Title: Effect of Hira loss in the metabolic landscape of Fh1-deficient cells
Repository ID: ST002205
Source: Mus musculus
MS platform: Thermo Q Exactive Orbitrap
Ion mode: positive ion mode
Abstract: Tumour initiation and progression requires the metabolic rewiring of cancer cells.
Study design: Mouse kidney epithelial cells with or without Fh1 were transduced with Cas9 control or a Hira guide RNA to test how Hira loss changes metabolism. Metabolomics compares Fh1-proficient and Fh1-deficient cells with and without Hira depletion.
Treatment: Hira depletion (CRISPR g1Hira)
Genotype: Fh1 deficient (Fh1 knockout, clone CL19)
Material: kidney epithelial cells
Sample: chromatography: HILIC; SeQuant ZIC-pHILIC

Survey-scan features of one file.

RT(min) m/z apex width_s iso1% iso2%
3.14 210.134 6.7e6 12 8 2
3.20 218.138 2.9e6 10 12 -
3.24 95.060 3.1e6 12 - -
3.28 114.066 1.3e8 9 6 -
3.28 325.153 1.2e7 10 12 4
3.28 227.125 8.4e6 7 9 -
3.38 132.102 5.8e6 5 - -
3.40 95.060 3.2e6 6 - -
3.41 112.087 4.6e6 8 - -
3.45 83.060 7.6e6 9 - -
3.45 207.113 6.1e6 9 13 -
3.45 548.296 2.7e6 12 - -
3.47 166.086 4.8e8 9 10 -
3.47 120.081 1.7e8 9 9 -
3.47 377.173 4.3e6 12 20 -
3.47 103.054 3.7e6 7 - -
3.47 118.065 3.6e6 9 11 12
3.47 190.086 2.9e6 9 - -
3.47 149.060 2.5e6 7 13 -
3.51 445.164 2.7e6 31 17 -
3.55 112.087 4.8e6 12 - -
3.57 104.071 6.3e6 20 - -
3.69 112.087 5.1e6 5 - -
3.69 95.060 3.4e6 64 - -
3.70 124.087 5.4e6 32 - -
3.74 112.087 5.1e6 20 - -
3.78 86.096 1.1e7 9 - -
3.84 86.096 1.9e7 5 - -
3.96 132.102 3.7e8 14 6 -
3.96 86.096 5.5e7 14 6 -
3.96 173.128 6.4e6 13 8 -
4.01 204.123 9.2e7 14 10 -
4.01 219.097 8.5e6 15 8 -
4.03 104.071 5.9e6 15 - -
4.09 130.050 9.5e6 20 - -
4.11 104.071 7.1e6 16 - -
4.11 162.076 2.9e6 13 - -
4.19 101.071 1.5e7 50 - -
4.19 112.087 6.0e6 20 - -
4.19 124.087 5.6e6 10 - -
4.21 127.073 5.7e6 6 - -
4.23 118.091 5.5e6 15 - -
4.23 79.021 2.6e6 20 - -
4.25 118.090 4.0e6 15 - -
4.28 118.086 6.6e8 12 6 -
4.28 514.312 4.0e6 39 32 -
4.28 119.083 2.5e6 15 8 -
4.30 86.096 5.4e7 12 - -
4.30 235.165 2.4e6 12 16 -
4.32 133.105 2.0e7 14 3 -
4.32 83.060 7.7e6 17 - -
4.32 343.189 3.0e6 20 - -
4.36 189.087 4.2e6 21 - -
4.48 83.060 7.4e6 15 - -
4.48 79.021 2.5e6 16 - -
4.55 104.070 5.8e6 6 - -
4.57 150.058 2.2e8 14 0 5
4.57 133.032 4.1e7 14 5 5
4.57 104.053 9.2e6 14 5 -
4.59 151.062 1.2e7 14 1 5
4.59 361.145 4.0e6 15 12 13
4.71 101.071 1.5e7 52 - -
4.71 104.071 6.4e6 12 - -
4.71 123.055 4.4e6 54 7 -
4.83 104.071 7.1e6 7 - -
4.83 95.060 4.0e6 30 - -
4.87 205.097 4.0e7 16 12 1
4.87 188.071 2.2e7 16 11 1
4.87 416.184 4.8e6 15 19 5
4.87 423.182 4.5e6 95 - -
4.92 104.071 6.7e6 6 - -
5.16 104.071 8.1e6 19 - -
5.16 124.087 6.0e6 65 - -
5.28 112.087 6.7e6 67 - -
5.28 95.060 4.4e6 32 - -
5.28 79.021 2.5e6 29 - -
5.47 194.084 9.3e6 169 - -
5.49 72.081 1.9e7 7 5 -
5.49 500.296 3.2e6 23 26 -
5.55 118.086 1.7e8 19 0 -
5.55 104.071 6.6e6 24 - -
5.59 72.081 2.1e7 8 - -
5.59 119.089 9.9e6 17 7 -
5.59 83.060 7.8e6 68 - -
5.61 159.113 2.7e6 19 9 -
5.65 126.136 8.6e7 20 6 1
5.65 72.081 1.6e7 8 - -
5.67 72.081 1.4e7 7 - -
5.68 80.131 1.4e7 7 4 -
5.72 83.060 7.1e6 5 - -
5.86 90.091 3.0e6 48 6 -
5.88 112.087 8.8e6 19 - -
5.88 143.081 6.0e6 44 - -
5.88 95.060 5.0e6 13 - -
5.90 124.087 7.7e6 80 - -
5.90 79.021 2.7e6 16 - -
6.04 70.065 4.8e6 5 7 -
6.05 116.071 3.4e8 19 0 -
6.05 101.071 2.0e7 112 - -
6.05 117.074 2.0e7 16 2 -
6.05 112.087 8.5e6 11 5 -
6.05 83.060 8.0e6 25 - -
6.05 143.081 6.2e6 18 - -
6.05 95.060 5.3e6 14 - -
6.05 118.086 3.5e6 12 - -
6.09 327.158 1.5e7 26 13 2
6.09 70.065 5.0e6 11 7 -
6.11 112.087 6.9e6 33 - -
6.19 70.065 3.8e6 6 - -
6.39 171.113 2.7e7 282 8 -
6.39 170.092 1.1e7 71 7 -
6.39 166.097 9.2e6 178 11 -
6.39 143.081 7.8e6 7 6 -
6.39 83.060 7.4e6 16 - -
6.39 186.124 4.5e6 198 - -
6.39 146.081 3.8e6 16 5 -
6.44 134.081 5.1e6 22 6 -
6.44 95.060 4.6e6 34 - -
6.46 104.071 6.8e6 26 - -
6.50 143.081 5.5e6 51 - -
6.68 333.168 1.4e7 16 13 5
6.68 83.060 7.3e6 16 - -
6.68 423.182 6.1e6 34 - -
6.70 122.081 1.7e7 14 4 -
6.70 112.087 5.6e6 5 - -
6.72 104.070 5.6e6 13 - -
6.74 112.087 6.7e6 7 - -
6.77 122.081 1.1e7 5 - -
6.79 212.084 2.6e6 52 - -
6.81 83.060 7.4e6 20 - -
6.87 383.217 2.9e6 311 - -
6.91 212.095 4.6e8 56 7 -
6.91 162.112 1.9e8 23 7 -
6.91 234.077 1.0e7 27 8 5
6.91 166.097 8.1e6 51 - -
6.93 104.070 3.9e6 29 - -
7.03 182.081 8.9e7 25 10 -
7.03 165.054 1.6e7 25 9 -
7.03 136.076 1.2e7 25 9 -
7.03 123.044 4.5e6 20 - -
7.03 119.049 2.8e6 22 8 -
7.03 147.044 2.6e6 24 - -
7.04 170.092 3.3e6 15 - -
7.08 124.087 5.1e6 8 - -
7.12 124.087 5.6e6 7 - -
7.14 160.133 2.7e6 17 10 -
7.20 124.087 4.4e6 7 - -
7.24 146.117 1.5e7 23 8 -
7.66 79.021 2.5e6 9 - -
7.68 101.071 7.5e6 16 - -
7.80 499.056 4.1e6 37 - -
7.80 338.049 4.0e6 35 - -
7.80 446.053 4.0e6 37 - -
7.80 444.056 3.3e6 38 - -
7.80 340.047 3.3e6 35 - -
7.80 448.050 2.4e6 37 - -
7.82 713.065 2.0e7 37 10 77
7.82 711.068 1.6e7 37 11 -
7.82 717.059 8.7e6 41 8 42
7.82 709.071 8.2e6 39 - -
7.82 497.059 3.4e6 38 - -
7.82 501.053 3.0e6 38 - -
7.95 423.182 9.1e6 60 - -
7.97 306.129 3.1e6 10 10 -
7.99 175.108 6.5e6 12 11 -
8.01 104.070 8.7e6 8 - -
8.03 198.089 5.2e6 19 7 -
8.15 104.070 1.1e7 8 - -
8.19 143.081 4.8e6 39 - -
8.19 125.071 3.1e6 39 - -
8.32 101.071 1.7e7 28 - -
8.32 104.070 1.7e7 6 5 -
8.32 112.087 9.0e6 10 - -
8.32 315.158 4.7e6 23 13 -
8.34 124.087 5.5e6 23 - -
8.34 382.200 2.6e6 29 - -
8.44 171.113 2.6e7 68 - -
8.44 104.070 1.5e7 12 - -
8.44 95.060 5.6e6 12 - -
8.52 83.060 6.8e6 7 - -
8.53 95.060 5.1e6 13 - -
8.59 102.055 1.3e7 5 6 -
8.61 234.077 3.7e7 37 - -
8.61 121.069 8.6e6 7 - -
8.61 445.164 8.1e6 38 - -
8.61 83.060 7.6e6 46 - -
8.61 124.087 4.8e6 5 - -
8.61 212.103 2.9e6 42 - -
8.61 213.094 2.4e6 46 - -
8.63 74.060 1.2e7 6 - -
8.63 194.084 1.1e7 47 - -
8.65 213.098 3.9e7 47 10 1
8.65 250.051 3.5e6 38 - -
8.65 212.105 3.2e6 49 - -
8.67 120.065 2.1e8 13 4 -
8.67 102.055 2.1e7 5 4 -
8.67 212.084 3.6e6 30 - -
8.67 235.080 2.8e6 37 - -
8.73 212.085 3.2e6 37 - -
8.75 214.090 2.2e7 47 8 -
8.77 112.087 7.2e6 3 - -
8.77 491.179 4.8e6 18 17 -
8.78 280.091 1.9e7 21 8 2
8.82 124.087 5.2e6 13 - -
8.82 212.087 2.8e6 20 - -
8.84 95.060 5.0e6 7 - -
8.86 101.071 1.5e7 18 - -
8.86 126.022 7.7e6 3 - -
8.86 112.087 7.3e6 9 - -
8.88 104.070 1.0e7 14 - -
8.90 90.055 3.3e6 3 - -
8.94 128.018 4.3e6 5 - -
8.96 132.066 2.6e7 12 7 -
8.96 112.087 7.2e6 14 - -
8.98 446.158 4.6e6 26 - -
9.00 101.071 1.2e7 12 - -
9.00 114.066 2.9e6 6 - -
9.01 126.022 1.5e8 12 2 1
9.01 251.036 1.1e7 9 6 9
9.01 167.048 8.3e6 12 - -
9.03 132.071 7.6e6 6 - -
9.03 143.048 2.8e6 10 - -
9.03 132.070 2.6e6 6 - -
9.05 215.069 2.6e6 9 - -
9.07 132.077 1.2e9 14 0 -
9.07 343.164 1.8e7 13 13 6
9.07 114.066 4.4e6 12 - -
9.09 90.055 8.2e7 12 4 -
9.09 133.080 5.1e7 14 2 -
9.09 133.074 1.2e7 14 5 -
9.09 263.146 3.4e6 9 - -
9.11 132.072 6.8e6 13 - -
9.13 389.179 2.5e7 12 14 -
9.13 104.107 5.2e6 13 7 -
9.13 132.083 2.9e6 16 - -
9.15 132.066 2.6e6 5 - -
9.17 101.071 1.3e7 5 - -
9.19 258.110 2.4e9 17 9 1
9.19 284.106 2.1e7 17 9 -
9.19 129.066 8.3e6 6 - -
9.19 361.087 7.1e6 16 - -
9.19 184.073 5.3e6 18 - -
9.21 362.083 3.0e7 18 9 3
9.21 262.102 2.7e7 12 19 -
9.21 261.604 7.1e6 12 - -
9.21 283.110 5.8e6 16 13 31
9.21 124.999 5.5e6 17 - -
9.21 98.983 2.5e6 15 - -
9.23 515.212 4.4e7 10 18 4
9.23 104.107 8.3e6 8 - -
9.23 79.021 3.7e6 68 - -
9.25 258.099 1.1e7 22 - -
9.25 523.198 2.7e6 13 - -
9.26 537.194 5.6e6 9 22 -
9.28 280.091 1.2e7 15 10 -
9.30 469.197 1.7e7 17 19 5
9.30 129.066 1.3e7 10 8 -
9.32 336.087 4.4e6 17 - -
9.32 491.179 3.5e6 10 16 -
9.36 101.071 1.5e7 16 - -
9.38 126.022 1.2e7 5 - -
9.40 112.087 7.1e6 5 - -
9.44 110.027 2.1e7 10 2 5
9.44 104.070 1.1e7 3 - -
9.44 110.071 5.7e6 9 6 -
9.44 321.114 3.9e6 9 7 12
9.46 367.164 8.8e6 17 16 -
9.50 445.164 4.2e6 21 18 10
9.50 125.071 2.4e6 21 - -
9.52 156.077 8.7e7 19 7 1
9.52 104.070 1.2e7 19 4 -
9.52 110.071 6.2e6 15 6 4
9.52 143.081 3.9e6 21 - -
9.52 130.050 3.1e6 3 - -
9.54 112.087 8.1e6 12 - -
9.54 315.158 4.6e6 16 13 6
9.54 349.117 2.7e6 21 13 -
9.57 125.071 2.8e6 89 - -
9.59 84.044 2.4e6 3 - -
9.61 124.087 4.9e6 28 - -
9.61 90.091 2.4e6 136 - -
9.65 83.060 6.5e6 37 6 -
9.67 130.044 3.4e6 12 - -
9.73 358.164 4.3e7 17 - -
9.73 169.058 8.7e6 18 6 -
9.75 147.076 1.3e9 14 6 1
9.75 130.050 7.7e8 14 5 1
9.75 171.076 4.8e7 15 7 -
9.75 84.044 3.5e7 8 5 -
9.75 101.071 2.7e7 34 - -
9.75 148.073 1.1e7 14 - -
9.77 131.053 4.1e7 9 2 3
9.79 147.082 8.4e6 13 - -
9.79 359.167 6.0e6 16 - -
9.79 130.055 5.8e6 14 - -
9.79 130.054 4.1e6 11 - -
9.79 102.055 3.1e6 14 - -
9.80 147.081 6.5e6 15 - -
9.80 79.021 3.0e6 34 - -
9.84 133.061 4.2e6 12 - -
9.86 90.055 3.9e7 3 - -
9.86 132.077 6.1e6 17 - -
9.90 170.057 9.2e6 24 5 -
9.94 90.055 5.8e7 12 3 1
9.94 104.070 2.5e7 10 5 -
9.94 301.142 7.8e6 12 10 4
9.96 112.087 7.6e6 8 - -
9.96 86.060 3.2e6 13 - -
9.96 87.044 3.0e6 8 - -
9.98 315.158 5.3e6 21 13 5
10.06 110.071 2.9e6 10 13 -
10.07 118.086 3.1e6 14 7 -
10.11 445.164 6.9e6 14 - -
10.11 110.071 4.5e6 14 8 -
10.13 132.077 6.0e6 9 5 -
10.15 423.182 3.4e7 14 17 8
10.15 76.039 1.4e7 10 2 -
10.15 367.164 5.6e6 24 16 5
10.15 124.087 4.9e6 34 - -
10.15 212.087 3.1e6 52 - -
10.15 270.148 3.0e6 35 - -
10.17 234.077 1.3e7 39 - -
10.17 250.051 2.8e6 15 10 11
10.19 212.095 6.6e8 96 7 5
10.19 118.061 2.5e6 10 - -
10.21 146.165 5.1e6 50 8 -
10.23 106.050 4.0e7 10 3 1
10.23 212.105 4.3e6 64 - -
10.25 112.087 7.8e6 12 - -
10.25 83.060 6.6e6 14 - -
10.29 79.021 2.8e6 32 - -
10.29 361.182 2.6e6 10 13 -
10.31 559.157 6.0e6 9 26 5
10.36 348.070 4.7e6 16 15 -
10.36 84.044 2.5e6 5 - -
10.38 519.178 2.4e7 28 23 -
10.38 427.150 6.0e6 10 14 5
10.40 258.110 2.1e7 5 8 -
10.40 216.063 2.0e7 9 5 -
10.42 308.090 1.7e8 25 11 4
10.44 104.070 1.1e7 21 - -
10.46 148.060 1.6e8 10 0 1
10.46 664.115 1.3e7 21 23 6
10.46 149.064 9.1e6 10 12 -
10.46 332.561 8.5e6 17 26 -
10.46 83.060 6.3e6 10 - -
10.46 359.147 4.9e6 10 - -
10.46 84.044 4.4e6 8 4 -
10.46 123.055 3.6e6 29 8 -
10.48 102.055 3.8e6 10 7 -
10.52 330.072 3.3e6 32 14 -
10.61 176.103 1.4e7 10 6 -
10.61 159.076 7.3e6 9 7 -
10.61 124.087 4.2e6 9 - -
10.61 233.076 2.8e6 9 - -
10.67 104.070 1.3e7 15 - -
10.71 143.081 3.2e6 49 - -
10.71 306.129 2.4e6 10 - -
10.87 125.000 4.4e6 7 - -
10.88 262.050 3.8e7 52 - -
10.88 396.164 5.9e6 37 12 -
10.90 101.071 1.1e7 13 8 -
10.90 83.060 6.0e6 37 - -
10.94 184.073 2.2e9 29 5 1
10.94 185.071 7.3e6 29 - -
10.98 184.066 1.2e7 29 - -
10.98 184.062 5.1e6 23 - -
10.98 550.205 2.5e6 19 - -
11.00 427.105 9.3e6 23 - -
11.00 578.226 8.0e6 19 21 4
11.00 245.113 5.1e6 14 14 -
11.00 428.178 3.0e6 13 28 -
11.12 104.107 8.1e7 27 6 -
11.12 395.160 4.4e7 37 - -
11.12 184.060 2.5e6 24 - -
11.14 367.139 9.7e7 27 10 2
11.21 156.077 3.4e6 21 - -
11.23 399.144 1.4e7 17 18 -
11.23 184.066 7.2e6 9 - -
11.23 231.097 3.2e6 12 13 -
11.25 83.060 8.2e6 13 - -
11.27 101.071 1.3e7 23 - -
11.27 95.060 5.2e6 70 - -
11.27 79.021 4.3e6 14 - -
11.35 206.055 6.6e6 39 7 -
11.35 146.165 4.2e6 36 9 -
11.35 445.164 2.5e6 20 15 -
11.37 234.077 1.6e7 18 - -
11.40 265.111 2.1e7 17 13 5
11.40 83.060 5.3e6 8 - -
11.40 124.087 4.9e6 80 - -
11.40 184.065 4.2e6 14 - -
11.40 122.071 3.6e6 12 9 -
11.40 212.105 3.1e6 32 - -
11.42 104.070 7.9e6 3 - -
11.48 212.087 2.7e6 37 - -
11.52 608.088 5.1e6 12 23 7
11.54 212.043 2.8e7 8 4 1
11.54 423.130 3.0e6 8 15 -
11.54 204.087 2.6e6 9 6 -
